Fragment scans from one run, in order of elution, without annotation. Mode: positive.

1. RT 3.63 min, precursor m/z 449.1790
- WEAK [0-10%]: 447.2430 / 447.2733 / 149.0230 / 165.0909 / 89.0540 / 193.0866 / 121.0305 / 151.0712 / 109.0953 / 447.1750 / 150.0225 / 150.0717 / 201.1221 / 259.1476 / 334.1753 / 395.2304
- STRONG [10-100%]: 449.1783 / 149.0577

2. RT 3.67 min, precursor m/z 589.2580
- WEAK [0-10%]: 212.0769 / 573.2590 / 321.2026 / 261.1059 / 337.1003 / 277.2125 / 589.2639 / 354.0999
- STRONG [10-100%]: 295.1338 / 211.0737 / 353.1013 / 296.1338

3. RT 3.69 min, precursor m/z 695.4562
- WEAK [0-10%]: 354.1010 / 693.4212 / 366.1390 / 295.1319 / 363.2209 / 692.4139 / 693.3004 / 338.1204 / 453.1155 / 347.1503 / 337.0993 / 222.0557 / 259.1897 / 309.0089 / 649.2502
- STRONG [10-100%]: 695.4568 / 365.1347 / 353.1018

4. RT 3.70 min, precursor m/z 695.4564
- WEAK [0-10%]: 117.0484 / 349.2071 / 379.2099 / 597.3293 / 281.1380 / 473.2061 / 677.4376 / 366.1474 / 521.1379
- STRONG [10-100%]: 695.4578 / 365.1294 / 353.0870 / 367.1740 / 692.3792 / 693.3950 / 353.2242 / 395.1070 / 500.2758

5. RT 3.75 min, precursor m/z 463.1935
- WEAK [0-10%]: 461.2597 / 461.2908 / 461.2122 / 179.1330 / 443.2802 / 347.1052 / 163.0710 / 268.1602 / 243.0807 / 217.0917 / 175.1111 / 417.2697 / 125.0924 / 167.0948 / 248.1133 / 307.1692 / 360.6721
- STRONG [10-100%]: 463.1936

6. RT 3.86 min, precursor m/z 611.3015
- WEAK [0-10%]: 393.2151 / 309.1601 / 466.2503 / 385.1883
- STRONG [10-100%]: 365.1369 / 611.3008 / 575.2813 / 557.2727 / 558.2724 / 576.2820 / 279.1391 / 593.2960 / 411.1972 / 609.3217 / 435.2317 / 577.2977 / 453.2451 / 609.3672

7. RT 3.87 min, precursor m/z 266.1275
- STRONG [10-100%]: 154.0029 / 140.0024 / 163.0738 / 207.1830 / 140.1140 / 232.9952 / 177.1625 / 169.0847 / 121.1073 / 163.0012 / 183.0249 / 246.1176 / 99.0760 / 221.0155 / 250.1555 / 81.0611 / 247.1899 / 179.1419

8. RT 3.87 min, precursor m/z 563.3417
- WEAK [0-10%]: 561.2881 / 319.1889 / 560.3089 / 337.0995 / 561.4022 / 261.1136 / 289.1400 / 320.1913 / 419.2387 / 561.2269 / 319.2208 / 323.1808 / 560.7919 / 321.2050 / 447.2382 / 247.0841
- STRONG [10-100%]: 563.3418 / 561.3387

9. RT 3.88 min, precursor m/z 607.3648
- WEAK [0-10%]: 605.3240 / 365.1364 / 605.3842 / 604.4006 / 591.2707 / 593.2762 / 277.1264 / 571.2511 / 483.2245 / 575.2800 / 589.2750 / 572.2605 / 573.2305 / 371.2016 / 557.2794 / 291.1943 / 488.1911
- STRONG [10-100%]: 607.3661

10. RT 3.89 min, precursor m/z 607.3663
- WEAK [0-10%]: 589.2622 / 605.3802 / 365.1339 / 590.2560 / 571.2479 / 319.1847 / 593.2919 / 591.2672 / 605.3246 / 337.1060 / 261.1078 / 575.2795 / 605.2481 / 366.1415 / 359.1928 / 133.0613 / 289.1108
- STRONG [10-100%]: 607.3644

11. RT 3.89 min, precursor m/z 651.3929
- WEAK [0-10%]: 335.0863 / 336.2248 / 649.3273 / 649.2839 / 339.1119 / 337.0449 / 649.4260
- STRONG [10-100%]: 337.1042 / 651.3940 / 338.1099 / 335.2161

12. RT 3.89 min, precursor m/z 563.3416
- WEAK [0-10%]: 319.1842 / 267.1526 / 337.1071 / 351.2042 / 560.3187 / 353.6708 / 223.0743 / 363.2180 / 245.1907 / 403.2322 / 531.3959 / 338.1054 / 503.2978 / 447.2711 / 561.2095 / 216.1516
- STRONG [10-100%]: 563.3432 / 561.3428

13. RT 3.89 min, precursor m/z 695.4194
- WEAK [0-10%]: 693.3960 / 635.2681 / 365.1335 / 692.4406 / 171.1223 / 380.2061 / 693.3049 / 351.2112 / 366.2303 / 149.0896 / 412.2339 / 665.2240 / 381.1360 / 408.0822 / 577.2430 / 653.6335 / 305.1852
- STRONG [10-100%]: 695.4194

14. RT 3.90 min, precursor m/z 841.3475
- WEAK [0-10%]: 782.3333 / 721.3066 / 399.2188 / 519.2507 / 637.1584 / 339.1976 / 662.2878 / 295.2609 / 522.5024 / 252.1099 / 533.3146 / 539.2808 / 700.7458 / 837.4755 / 465.3069 / 601.2672
- STRONG [10-100%]: 841.3447 / 781.3176

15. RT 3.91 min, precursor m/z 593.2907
- WEAK [0-10%]: 337.1038 / 249.0890 / 557.2750 / 558.2631 / 573.2591 / 371.2142 / 401.1690 / 590.2961 / 223.0741 / 397.1755 / 365.1375 / 317.1876 / 382.2000
- STRONG [10-100%]: 591.4095 / 575.2794 / 576.2775 / 277.1786 / 591.3224

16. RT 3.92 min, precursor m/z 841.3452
- WEAK [0-10%]: 782.3295 / 721.2996 / 279.1722 / 661.2876 / 783.3121 / 839.4804 / 340.1959 / 592.3652 / 339.1975 / 662.2823 / 207.1200 / 543.2443 / 730.3685 / 682.2370 / 722.2852 / 839.4089
- STRONG [10-100%]: 841.3458 / 781.3254

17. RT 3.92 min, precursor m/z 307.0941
- WEAK [0-10%]: 305.1764 / 305.1591 / 161.0974 / 181.0233 / 289.1894 / 185.1381 / 193.0657 / 211.1056 / 147.0732 / 159.1134 / 191.1425 / 291.1939 / 245.0676 / 249.1485 / 171.1267 / 204.1475 / 263.0741
- STRONG [10-100%]: 307.0919

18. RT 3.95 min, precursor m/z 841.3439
- WEAK [0-10%]: 782.3242 / 661.2877 / 721.3066 / 339.1968 / 335.2229 / 601.2535 / 723.6743 / 783.3563 / 813.0522 / 839.5275 / 722.3279 / 541.2363 / 741.9841 / 357.1962 / 602.2592 / 201.1313
- STRONG [10-100%]: 841.3475 / 781.3309

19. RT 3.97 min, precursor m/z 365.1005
- WEAK [0-10%]: 363.2117 / 211.0943 / 363.1804 / 241.1436 / 307.1671 / 343.1415 / 363.1059 / 334.1326 / 342.1294 / 243.0908 / 349.2729 / 347.2040 / 186.1329 / 247.0880 / 303.2608 / 315.1159 / 290.1022
- STRONG [10-100%]: 365.1012

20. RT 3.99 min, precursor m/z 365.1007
- WEAK [0-10%]: 363.2506 / 324.1249 / 152.9940 / 311.1227 / 363.2116 / 348.2521 / 237.0502 / 316.1226 / 147.1061 / 181.9892 / 236.0707 / 243.0975 / 341.1594 / 163.1089
- STRONG [10-100%]: 365.1020 / 180.9873 / 162.9795 / 255.0644

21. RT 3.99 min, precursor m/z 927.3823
- WEAK [0-10%]: 887.4123 / 888.4141 / 747.3600 / 807.3399 / 851.3980 / 869.4056 / 870.4174 / 906.4226 / 268.2581 / 784.4195 / 868.3474 / 889.4265 / 726.3483 / 687.3015 / 833.3785 / 765.3755
- STRONG [10-100%]: 927.3825 / 867.3587

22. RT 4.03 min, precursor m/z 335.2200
- WEAK [0-10%]: 333.2026
- STRONG [10-100%]: 335.2197

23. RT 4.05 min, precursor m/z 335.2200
- WEAK [0-10%]: 333.1980
- STRONG [10-100%]: 335.2198

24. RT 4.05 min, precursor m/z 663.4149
- WEAK [0-10%]: 349.1959 / 247.0845 / 661.2798 / 337.1103 / 660.3858 / 217.1186 / 352.2083 / 661.3974 / 349.2303
- STRONG [10-100%]: 663.4163 / 369.1931 / 335.2216 / 387.2038 / 370.1943 / 351.1947 / 353.2063 / 371.2179 / 336.2178

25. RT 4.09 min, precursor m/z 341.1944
- WEAK [0-10%]: 339.2502 / 339.0963 / 269.1382 / 323.1685 / 151.1071 / 317.1704 / 105.0252 / 324.2336 / 324.2690 / 102.0893 / 287.1414 / 339.1938 / 106.0323 / 228.1546 / 115.0672 / 151.0722
- STRONG [10-100%]: 341.1944 / 163.0718

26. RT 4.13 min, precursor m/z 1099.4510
- WEAK [0-10%]: 979.4294 / 1041.4333 / 1040.4352 / 919.4099 / 611.3024 / 1097.4133 / 658.3271 / 980.4045 / 1096.5225 / 876.7175 / 406.2403 / 981.4257 / 717.3323 / 799.3512 / 1022.0317 / 329.1796
- STRONG [10-100%]: 1099.4532 / 1039.4397

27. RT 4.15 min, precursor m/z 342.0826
- WEAK [0-10%]: 163.0740 / 106.0329 / 220.9888 / 281.0314 / 267.0164 / 340.1148 / 200.9823 / 282.0312 / 194.9733
- STRONG [10-100%]: 105.0293 / 149.0566 / 283.0255 / 342.0838 / 238.9991 / 265.0166 / 285.0260 / 284.0298 / 150.0603

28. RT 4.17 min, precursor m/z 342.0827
- WEAK [0-10%]: 284.0300 / 340.1152 / 281.0355 / 163.0741 / 212.9836 / 267.0176 / 150.0621 / 200.9827 / 106.0316 / 182.9725
- STRONG [10-100%]: 149.0567 / 105.0290 / 283.0265 / 238.9984 / 265.0150 / 342.0813 / 285.0291

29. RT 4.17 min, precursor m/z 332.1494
- WEAK [0-10%]: 150.0613 / 105.0291
- STRONG [10-100%]: 149.0571

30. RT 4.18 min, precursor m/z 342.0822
- WEAK [0-10%]: 163.0717 / 284.0294 / 265.0164 / 342.0801 / 106.0355 / 285.0245 / 340.1121 / 267.0201 / 281.0277 / 257.0125 / 182.9740 / 212.9811
- STRONG [10-100%]: 149.0570 / 105.0288 / 283.0262 / 238.9992 / 150.0586

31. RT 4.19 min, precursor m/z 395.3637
- WEAK [0-10%]: 198.1984 / 393.2203 / 378.3508 / 393.2617 / 197.2246 / 113.0611 / 180.1708 / 375.2720 / 236.0705 / 107.0790 / 123.0807 / 137.1297 / 219.0955 / 99.0748 / 215.1799
- STRONG [10-100%]: 395.3641 / 377.3510 / 197.1982

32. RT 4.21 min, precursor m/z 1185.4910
- WEAK [0-10%]: 1125.4674 / 1066.4546 / 1065.4421 / 1126.4780 / 1005.4379 / 945.4193 / 1006.4406 / 946.4099 / 1067.4384 / 323.1799 / 1181.5470 / 619.3317 / 944.9346 / 921.9266 / 998.7396 / 1068.4513 / 1127.5491
- STRONG [10-100%]: 1185.4917

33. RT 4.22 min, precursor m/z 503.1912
- WEAK [0-10%]: 337.1251 / 105.0281 / 293.1055 / 338.1341 / 501.3252 / 163.0740 / 294.1073
- STRONG [10-100%]: 149.0571 / 193.0829 / 150.0620

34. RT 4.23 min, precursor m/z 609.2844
- WEAK [0-10%]: 515.1982 / 340.2468 / 339.1153 / 337.2380
- STRONG [10-100%]: 573.2635 / 337.1072 / 591.2780 / 592.2756 / 574.2626 / 339.2513 / 309.1119 / 237.0923 / 338.1071 / 609.2911 / 606.4063 / 575.2722 / 533.2381 / 267.1046

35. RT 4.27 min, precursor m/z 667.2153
- WEAK [0-10%]: 351.1798 / 665.4091 / 353.1052 / 233.0765 / 335.2168 / 337.2347 / 227.0843 / 373.2285 / 665.2620 / 371.2068 / 665.3162
- STRONG [10-100%]: 337.1047 / 338.1100 / 665.4552

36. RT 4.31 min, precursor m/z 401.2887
- WEAK [0-10%]: 345.1489 / 399.3080 / 163.0735 / 371.2057 / 399.2624 / 347.8552 / 358.9913 / 399.1927 / 367.0006 / 149.0554 / 190.1539 / 219.1241 / 249.1472 / 192.0879 / 251.1349 / 289.0873 / 347.1399
- STRONG [10-100%]: 401.2872

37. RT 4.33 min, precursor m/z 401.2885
- WEAK [0-10%]: 345.1461 / 399.3155 / 223.1059
- STRONG [10-100%]: 401.2882

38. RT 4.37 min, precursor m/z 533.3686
- WEAK [0-10%]: 193.0849 / 308.1179 / 163.1460 / 530.3784 / 393.2460 / 396.9158 / 307.1172 / 497.3414 / 515.3566 / 101.0744 / 391.6992 / 135.1137 / 531.8301 / 441.3080 / 261.1087
- STRONG [10-100%]: 533.3682 / 149.0556 / 531.3605

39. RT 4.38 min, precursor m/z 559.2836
- STRONG [10-100%]: 557.3582 / 345.2080 / 277.2163 / 279.1400 / 133.0833 / 351.1335 / 355.1547 / 385.2461 / 417.2098 / 409.2131 / 263.1504 / 436.2308 / 395.2006 / 491.7519 / 124.0747 / 463.2511 / 557.4032 / 261.1237

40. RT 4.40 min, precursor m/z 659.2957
- WEAK [0-10%]: 338.1095 / 347.1855 / 309.1909 / 365.1382
- STRONG [10-100%]: 345.1811 / 337.1043 / 346.1837

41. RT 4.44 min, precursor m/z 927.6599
- WEAK [0-10%]: 336.1931 / 611.3731 / 341.2073 / 318.1882 / 925.0359 / 597.4430
- STRONG [10-100%]: 631.4244 / 335.1908 / 632.4283 / 353.2001 / 595.4034 / 613.4139 / 596.4055 / 614.4214 / 317.1785 / 354.2049 / 371.2124 / 633.4297

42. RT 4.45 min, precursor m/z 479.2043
- WEAK [0-10%]: 477.3041 / 336.1935 / 205.0902 / 219.1835 / 335.1936 / 155.1155 / 477.1141 / 410.6662 / 444.2676 / 205.1538 / 407.0211 / 441.1371 / 459.3772 / 475.9343 / 299.1165 / 474.5447 / 149.1328
- STRONG [10-100%]: 479.2036

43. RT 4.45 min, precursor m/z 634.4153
- WEAK [0-10%]: 473.3671 / 632.8756 / 472.3640 / 142.0816 / 456.3624 / 631.4197 / 617.4095 / 337.0974 / 172.0952
- STRONG [10-100%]: 454.3531 / 365.1354 / 154.0839 / 455.3565 / 632.3712 / 436.3465 / 424.3445 / 616.4104 / 366.1368

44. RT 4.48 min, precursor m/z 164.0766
- STRONG [10-100%]: 105.0294 / 164.0759

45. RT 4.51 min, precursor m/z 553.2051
- WEAK [0-10%]: 333.0946 / 261.1118 / 551.6522 / 133.0801 / 431.1704 / 551.5692 / 317.2042 / 388.3098 / 177.1102 / 550.3123 / 550.3822 / 149.0582 / 550.6367 / 89.0557 / 146.0955 / 265.1704
- STRONG [10-100%]: 553.2052 / 551.3205

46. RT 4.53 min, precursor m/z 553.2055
- WEAK [0-10%]: 431.1661 / 388.3086 / 133.0832 / 333.0943 / 550.8253 / 177.1118 / 389.3053 / 549.9821 / 166.0880 / 124.0786 / 550.3238 / 149.0572 / 261.1114 / 550.3824 / 550.6255
- STRONG [10-100%]: 553.2040 / 551.3216 / 551.6581

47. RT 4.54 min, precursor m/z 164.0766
- STRONG [10-100%]: 105.0294 / 164.0766 / 106.0328

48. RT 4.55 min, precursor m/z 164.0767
- WEAK [0-10%]: 106.0327
- STRONG [10-100%]: 105.0293 / 164.0764

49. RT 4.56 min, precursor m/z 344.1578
- STRONG [10-100%]: 163.0732 / 105.0292 / 164.0766

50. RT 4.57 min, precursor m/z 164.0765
- STRONG [10-100%]: 105.0292 / 164.0765 / 106.0323

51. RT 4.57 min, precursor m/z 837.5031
- WEAK [0-10%]: 133.0832 / 177.1091 / 834.4906 / 89.0548 / 221.1382 / 291.2316 / 247.2057 / 243.1502 / 210.1138 / 265.1647 / 804.9939 / 166.0896 / 451.2312 / 199.1259 / 805.5011
- STRONG [10-100%]: 837.4987 / 835.5200 / 835.0179

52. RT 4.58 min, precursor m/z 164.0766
- STRONG [10-100%]: 105.0291 / 164.0763 / 106.0332

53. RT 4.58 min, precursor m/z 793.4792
- WEAK [0-10%]: 133.0815 / 177.1101 / 790.4634 / 89.0551 / 291.2311 / 265.1636 / 221.1395 / 247.2059 / 87.0391 / 199.1236 / 243.1498 / 188.1016 / 165.0893 / 131.0668 / 155.0966
- STRONG [10-100%]: 793.4733 / 791.4940 / 790.9926

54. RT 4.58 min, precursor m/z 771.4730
- WEAK [0-10%]: 287.1806 / 760.4786 / 87.0386
- STRONG [10-100%]: 768.9774 / 769.4827 / 133.0832 / 177.1109 / 221.1380 / 768.4515 / 89.0549 / 291.2311 / 265.1627 / 199.1239 / 247.2060 / 165.0894 / 243.1498 / 335.2583 / 309.1907

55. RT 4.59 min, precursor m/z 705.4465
- STRONG [10-100%]: 365.1365 / 366.1398

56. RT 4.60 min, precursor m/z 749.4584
- WEAK [0-10%]: 747.4670 / 133.0826 / 177.1105 / 746.4375 / 291.2319 / 221.1381 / 89.0536 / 199.1247 / 247.2046 / 265.1646 / 243.1502 / 155.0967 / 131.0662 / 335.2583 / 309.1895 / 87.0402
- STRONG [10-100%]: 749.4479 / 746.9645

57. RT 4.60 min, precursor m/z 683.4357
- STRONG [10-100%]: 133.0824 / 177.1104 / 89.0544 / 291.2322 / 221.1370 / 680.9258 / 681.4262 / 680.3978 / 155.0966 / 243.1525 / 199.1239 / 265.1653 / 247.2050 / 165.0893 / 121.0603 / 365.1364 / 681.9343 / 87.0390

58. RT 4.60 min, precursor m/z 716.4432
- STRONG [10-100%]: 133.0821 / 89.0553 / 291.2307 / 716.4474 / 177.1094 / 713.4120 / 188.1012 / 247.2056 / 210.1158 / 713.9097 / 232.1290 / 166.0882 / 276.1552 / 451.2287 / 221.1373 / 144.0748 / 254.1436 / 333.2149

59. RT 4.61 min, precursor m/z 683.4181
- WEAK [0-10%]: 133.0831 / 177.1104 / 681.4287 / 221.1381 / 89.0545 / 291.2325 / 199.1238 / 243.1509 / 680.4012 / 155.0963 / 265.1659 / 247.2048 / 165.0885 / 672.4156 / 121.0608 / 87.0398
- STRONG [10-100%]: 683.4083 / 680.9272

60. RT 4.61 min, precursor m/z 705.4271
- WEAK [0-10%]: 703.4442 / 366.1386 / 177.1108 / 133.0830 / 89.0546 / 291.2321 / 221.1374 / 702.4102 / 199.1248 / 243.1515 / 265.1631 / 155.0973 / 247.2044
- STRONG [10-100%]: 705.4208 / 365.1360 / 702.9406

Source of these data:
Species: Homo sapiens
Mass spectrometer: maXis
Run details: material: skin; clinical group: healthy
Study: DrugMetabolism
MassIVE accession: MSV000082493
